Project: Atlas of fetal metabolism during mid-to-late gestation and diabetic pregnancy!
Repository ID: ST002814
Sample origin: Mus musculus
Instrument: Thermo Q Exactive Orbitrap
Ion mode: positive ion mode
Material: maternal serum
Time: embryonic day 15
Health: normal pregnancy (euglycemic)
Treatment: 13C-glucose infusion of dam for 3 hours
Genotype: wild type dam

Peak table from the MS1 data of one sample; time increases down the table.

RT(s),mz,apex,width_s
246,244.062,4.1e4,25
246,174.075,3.8e4,95
246,107.049,3.7e4,16
246,382.198,3.7e4,109
246,213.134,3.7e4,34
246,472.179,3.4e4,22
246,91.054,3.2e4,19
246,77.038,3.1e4,22
246,218.102,2.6e4,57
246,324.127,2.5e4,34
246,276.143,2.4e4,25
246,212.074,2.4e4,31
246,327.153,2.4e4,16
246,269.148,2.3e4,25
246,113.035,2.1e4,19
246,437.168,1.8e4,22
246,196.080,1.7e4,70
246,163.053,1.7e4,105
246,117.102,1.5e4,35
246,394.187,1.5e4,16
249,166.061,3.4e5,25
249,162.076,3.2e5,37
249,166.144,2.5e5,19
249,114.035,1.1e5,37
249,166.112,1.1e5,19
249,212.060,9.7e4,41
249,166.057,9.2e4,19
249,120.065,8.3e4,28
249,419.204,7.6e4,28
249,166.116,7.3e4,22
249,406.131,5.2e4,22
249,184.117,3.9e4,28
249,152.037,3.3e4,38
249,158.171,2.9e4,22
249,212.052,2.7e4,31
249,207.112,2.6e4,22
249,322.101,2.6e4,34
249,120.116,2.6e4,19
249,114.084,2.5e4,25
249,266.139,2.1e4,22
249,180.101,2.1e4,73
249,258.132,2.1e4,50
249,150.076,1.6e4,12
249,115.072,1.3e4,16
252,258.080,1.3e5,22
252,302.158,1.1e5,22
252,446.217,1.0e5,19
252,241.106,8.7e4,57
252,227.138,7.7e4,38
252,338.085,6.5e4,38
252,166.026,5.4e4,19
252,413.122,5.0e4,37
252,235.079,5.0e4,166
252,255.134,4.5e4,22
252,137.097,4.1e4,19
252,384.201,3.4e4,12
252,252.053,3.3e4,25
252,178.085,3.1e4,32
252,137.123,3.0e4,16
252,280.142,2.9e4,12
252,257.084,2.9e4,15
252,400.175,2.8e4,12
252,398.219,2.7e4,25
252,183.068,1.7e4,25
252,329.083,1.7e4,22
252,95.061,1.5e4,25
256,298.165,1.2e5,19
256,252.124,1.2e5,22
256,159.062,1.0e5,25
256,281.139,9.9e4,19
256,250.103,6.1e4,32
256,269.073,4.8e4,28
256,253.127,4.0e4,19
256,247.091,3.4e4,25
256,251.127,3.3e4,19
256,330.058,3.2e4,32
256,480.160,3.1e4,19
256,344.105,2.3e4,28
259,254.139,1.8e5,19
259,88.067,8.3e4,16
259,101.060,7.2e4,22
259,237.113,6.4e4,12
259,88.054,6.3e4,12
259,175.071,6.1e4,25
259,208.098,6.0e4,16
259,88.085,5.9e4,12
259,257.148,5.2e4,120
259,253.143,4.6e4,16
259,299.162,4.5e4,12
259,210.114,4.3e4,12
259,211.108,3.1e4,12
259,137.027,3.0e4,22
259,478.144,2.8e4,38
259,111.055,1.9e4,19
262,268.174,2.3e5,12
262,212.111,2.0e5,19
262,262.164,1.3e5,38
262,144.084,1.1e5,32
262,148.096,9.1e4,28
262,137.064,8.7e4,16
